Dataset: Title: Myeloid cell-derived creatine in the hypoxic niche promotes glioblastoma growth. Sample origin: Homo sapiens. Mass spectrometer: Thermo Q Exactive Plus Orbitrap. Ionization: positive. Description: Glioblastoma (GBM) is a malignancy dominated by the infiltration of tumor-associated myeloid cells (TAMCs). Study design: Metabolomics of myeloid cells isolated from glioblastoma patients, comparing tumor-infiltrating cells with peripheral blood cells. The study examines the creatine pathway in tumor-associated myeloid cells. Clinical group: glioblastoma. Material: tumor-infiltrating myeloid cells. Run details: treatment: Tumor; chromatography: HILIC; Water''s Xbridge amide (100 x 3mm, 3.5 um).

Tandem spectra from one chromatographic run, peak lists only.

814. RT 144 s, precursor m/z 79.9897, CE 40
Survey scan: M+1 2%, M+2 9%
# m/z,RA
50.8881,0.898
51.8243,0.869
52.0697,1.000

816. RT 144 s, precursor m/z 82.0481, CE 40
# m/z,RA
54.0342,0.318
55.0374,1.000
57.9750,0.219
73.1054,0.218
82.0483,0.303

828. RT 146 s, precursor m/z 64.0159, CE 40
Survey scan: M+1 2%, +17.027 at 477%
# m/z,RA
63.1847,0.907
64.0184,0.867
64.2192,1.000

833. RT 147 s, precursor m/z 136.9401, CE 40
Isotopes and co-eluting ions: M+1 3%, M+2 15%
# m/z,RA
97.0648,0.944
97.9102,0.939
109.0032,1.000

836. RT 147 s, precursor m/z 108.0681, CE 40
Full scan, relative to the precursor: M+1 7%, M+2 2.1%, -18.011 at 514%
# m/z,RA
56.0487,0.725
56.9307,0.649
64.0923,0.680
84.9971,1.000

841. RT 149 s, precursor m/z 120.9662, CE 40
# m/z,RA
55.8262,0.674
61.3727,0.786
63.8191,0.740
77.6608,0.827
82.1566,1.000

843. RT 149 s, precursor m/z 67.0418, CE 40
# m/z,RA
60.7648,0.497
67.0418,1.000

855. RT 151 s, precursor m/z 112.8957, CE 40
# m/z,RA
59.0487,0.122
112.8957,1.000

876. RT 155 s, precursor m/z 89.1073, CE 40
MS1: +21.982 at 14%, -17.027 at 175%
# m/z,RA
56.8057,0.031
57.7772,0.030
57.8518,0.035
60.1407,0.034
65.0093,0.035
72.0808,1.000

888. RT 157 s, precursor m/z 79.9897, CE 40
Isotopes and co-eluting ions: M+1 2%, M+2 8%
# m/z,RA
53.5774,0.762
56.3581,0.827
58.4011,0.791
66.9604,1.000

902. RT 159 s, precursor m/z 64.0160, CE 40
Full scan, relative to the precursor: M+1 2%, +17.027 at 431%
# m/z,RA
57.6912,1.000

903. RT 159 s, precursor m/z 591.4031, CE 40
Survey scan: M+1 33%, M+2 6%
# m/z,RA
59.0606,1.000

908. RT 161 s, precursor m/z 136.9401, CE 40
# m/z,RA
50.8455,0.716
51.2882,0.675
89.7941,0.928
118.8538,1.000
132.7584,0.972

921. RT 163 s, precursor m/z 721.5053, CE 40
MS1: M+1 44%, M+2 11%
# m/z,RA
59.0606,1.000

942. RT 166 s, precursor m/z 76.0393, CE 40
# m/z,RA
52.4316,1.000
53.2814,0.806
54.3994,0.805
56.5315,0.959
57.0899,0.803
61.1983,0.853
63.2295,0.889

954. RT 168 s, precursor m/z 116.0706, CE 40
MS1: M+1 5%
# m/z,RA
70.0652,1.000
116.0706,0.295

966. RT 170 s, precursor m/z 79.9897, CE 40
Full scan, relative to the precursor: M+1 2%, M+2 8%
# m/z,RA
58.1798,0.845
72.9043,0.771
78.0286,1.000

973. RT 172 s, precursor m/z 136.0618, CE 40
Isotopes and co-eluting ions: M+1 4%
# m/z,RA
119.0352,0.018
136.0618,1.000

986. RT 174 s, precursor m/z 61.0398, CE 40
# m/z,RA
50.3049,0.326
50.8537,0.357
61.0397,1.000

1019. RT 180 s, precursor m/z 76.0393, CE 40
# m/z,RA
52.8736,0.312
56.6331,0.359
58.0654,1.000
68.8218,0.453
72.6358,0.407

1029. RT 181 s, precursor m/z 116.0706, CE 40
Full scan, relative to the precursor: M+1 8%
# m/z,RA
70.0652,1.000
116.0705,0.285

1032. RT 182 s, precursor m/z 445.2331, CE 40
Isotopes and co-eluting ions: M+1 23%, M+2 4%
# m/z,RA
59.0606,1.000

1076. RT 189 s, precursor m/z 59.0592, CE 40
# m/z,RA
51.5400,0.842
51.6103,0.969
51.7015,0.886
51.7516,1.000
52.0655,0.922
52.8995,0.802
53.2233,0.829
53.3256,0.877
53.4116,0.897
53.6726,0.871
53.9052,0.896
54.3421,0.892
54.7136,0.831
55.0940,0.859
56.1552,0.899
56.7282,0.997
56.8598,0.851
57.1482,0.922

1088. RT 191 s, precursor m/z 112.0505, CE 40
# m/z,RA
95.8854,0.060
112.0505,1.000

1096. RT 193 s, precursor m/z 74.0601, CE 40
# m/z,RA
54.7659,0.399
58.0653,1.000
60.9713,0.447
63.7029,0.417
65.3386,0.423

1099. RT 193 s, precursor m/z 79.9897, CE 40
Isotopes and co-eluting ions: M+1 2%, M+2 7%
# m/z,RA
55.1866,1.000

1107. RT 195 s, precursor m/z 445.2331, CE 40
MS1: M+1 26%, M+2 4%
# m/z,RA
59.0606,1.000

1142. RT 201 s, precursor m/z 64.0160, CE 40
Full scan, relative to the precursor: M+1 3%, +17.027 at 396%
# m/z,RA
57.7164,1.000

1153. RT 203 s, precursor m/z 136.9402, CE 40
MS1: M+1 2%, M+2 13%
# m/z,RA
69.9749,0.923
126.9013,1.000

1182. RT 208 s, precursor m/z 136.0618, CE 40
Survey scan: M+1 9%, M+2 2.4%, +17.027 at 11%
# m/z,RA
119.0349,0.014
136.0617,1.000

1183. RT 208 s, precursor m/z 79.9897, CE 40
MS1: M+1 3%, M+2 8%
# m/z,RA
54.3466,0.834
63.5595,0.881
65.9256,0.975
71.5863,1.000

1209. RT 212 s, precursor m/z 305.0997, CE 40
# m/z,RA
55.0777,0.736
56.3818,0.708
60.3766,0.969
70.2875,0.835
95.1191,0.875
98.5405,0.899
107.5923,0.905
109.8047,1.000
221.1017,0.936

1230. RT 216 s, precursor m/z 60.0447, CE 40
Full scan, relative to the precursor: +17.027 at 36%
# m/z,RA
51.2465,0.991
54.3089,1.000

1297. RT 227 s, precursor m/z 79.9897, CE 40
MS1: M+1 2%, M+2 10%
# m/z,RA
53.8080,0.848
59.2179,0.729
68.8969,0.770
77.5297,1.000

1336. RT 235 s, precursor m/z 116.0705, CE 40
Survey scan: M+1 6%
# m/z,RA
70.0652,1.000
116.0706,0.321

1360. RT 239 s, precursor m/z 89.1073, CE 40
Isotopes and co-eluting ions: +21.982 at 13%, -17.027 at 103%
# m/z,RA
72.0808,1.000

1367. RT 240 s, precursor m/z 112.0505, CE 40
# m/z,RA
84.0427,0.062
95.0241,0.089
112.0505,1.000

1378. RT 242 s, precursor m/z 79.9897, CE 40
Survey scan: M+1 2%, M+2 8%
# m/z,RA
56.8813,0.877
71.6485,1.000

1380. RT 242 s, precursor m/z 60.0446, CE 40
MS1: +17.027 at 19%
# m/z,RA
56.1320,1.000

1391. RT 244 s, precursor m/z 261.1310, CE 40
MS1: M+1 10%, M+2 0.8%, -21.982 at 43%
# m/z,RA
114.0740,0.006
261.1309,1.000

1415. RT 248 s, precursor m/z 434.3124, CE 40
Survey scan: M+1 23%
# m/z,RA
59.0606,1.000

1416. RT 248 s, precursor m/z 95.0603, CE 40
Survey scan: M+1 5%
# m/z,RA
54.0341,1.000
56.8735,0.036
65.9194,0.037
72.7009,0.038
73.8095,0.042
82.4124,0.051
95.0602,0.067

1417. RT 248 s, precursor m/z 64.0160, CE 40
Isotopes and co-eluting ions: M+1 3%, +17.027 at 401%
# m/z,RA
52.0939,0.974
53.6368,0.906
64.0183,1.000

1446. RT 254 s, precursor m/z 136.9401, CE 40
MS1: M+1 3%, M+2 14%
# m/z,RA
59.3420,0.713
68.4081,0.747
87.2899,1.000
108.5506,0.859

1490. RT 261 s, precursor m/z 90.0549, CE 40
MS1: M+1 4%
# m/z,RA
72.0808,1.000
90.0548,0.132

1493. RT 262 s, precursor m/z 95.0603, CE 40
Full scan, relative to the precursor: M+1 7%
# m/z,RA
54.0342,1.000
55.6402,0.042
57.7430,0.041
63.3102,0.039
95.0601,0.093

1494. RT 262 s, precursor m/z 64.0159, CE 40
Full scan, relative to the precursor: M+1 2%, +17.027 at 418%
# m/z,RA
58.4023,1.000

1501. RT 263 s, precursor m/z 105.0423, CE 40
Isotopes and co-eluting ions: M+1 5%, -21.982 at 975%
# m/z,RA
55.1996,0.425
55.2533,0.374
58.0051,0.394
64.0160,1.000
66.8421,0.392

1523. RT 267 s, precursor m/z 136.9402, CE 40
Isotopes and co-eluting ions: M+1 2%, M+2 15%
# m/z,RA
58.6333,0.784
76.7486,0.975
91.7421,1.000
99.7884,0.918
104.9839,0.950
106.7308,0.974

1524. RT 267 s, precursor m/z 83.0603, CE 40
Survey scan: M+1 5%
# m/z,RA
52.7317,0.320
56.0497,1.000

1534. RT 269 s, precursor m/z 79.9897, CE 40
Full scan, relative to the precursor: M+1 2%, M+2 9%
# m/z,RA
59.7442,0.824
60.8775,1.000
74.5859,0.808

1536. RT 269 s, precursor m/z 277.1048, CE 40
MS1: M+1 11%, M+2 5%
# m/z,RA
52.7422,0.937
54.8497,0.694
56.4067,0.783
63.5584,0.649
72.6629,0.816
72.7410,0.822
110.7300,0.857
165.4133,0.807
166.6822,0.960
277.1046,1.000

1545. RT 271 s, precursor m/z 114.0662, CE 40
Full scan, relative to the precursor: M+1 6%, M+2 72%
# m/z,RA
86.0712,0.148
114.0661,1.000

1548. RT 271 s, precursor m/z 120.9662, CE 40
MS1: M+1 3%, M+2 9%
# m/z,RA
56.8976,0.965
77.1488,0.984
80.1947,1.000
80.3979,0.887

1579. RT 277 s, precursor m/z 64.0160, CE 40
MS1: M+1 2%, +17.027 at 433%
# m/z,RA
53.3466,0.820
55.9827,0.744
58.8057,0.754
61.2474,0.771
64.0184,1.000

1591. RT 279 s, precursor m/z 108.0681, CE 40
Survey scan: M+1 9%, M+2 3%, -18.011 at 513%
# m/z,RA
67.9696,0.972
104.5489,0.980
105.1964,1.000

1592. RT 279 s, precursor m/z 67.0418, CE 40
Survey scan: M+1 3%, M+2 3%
# m/z,RA
60.3118,0.955
67.0418,1.000

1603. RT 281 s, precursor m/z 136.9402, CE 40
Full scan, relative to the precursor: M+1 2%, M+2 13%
# m/z,RA
66.9475,1.000
79.9635,0.810
85.9970,0.919

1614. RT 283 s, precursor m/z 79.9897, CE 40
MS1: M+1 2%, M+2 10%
# m/z,RA
52.1807,0.908
52.1837,0.908
57.9132,0.984
63.4284,0.981
65.8296,1.000

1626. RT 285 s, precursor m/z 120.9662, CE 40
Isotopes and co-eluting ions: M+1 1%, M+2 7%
# m/z,RA
51.5938,0.817
55.7038,0.790
58.2334,0.848
60.3935,0.800
72.7978,1.000
78.7206,0.866
102.2739,0.812
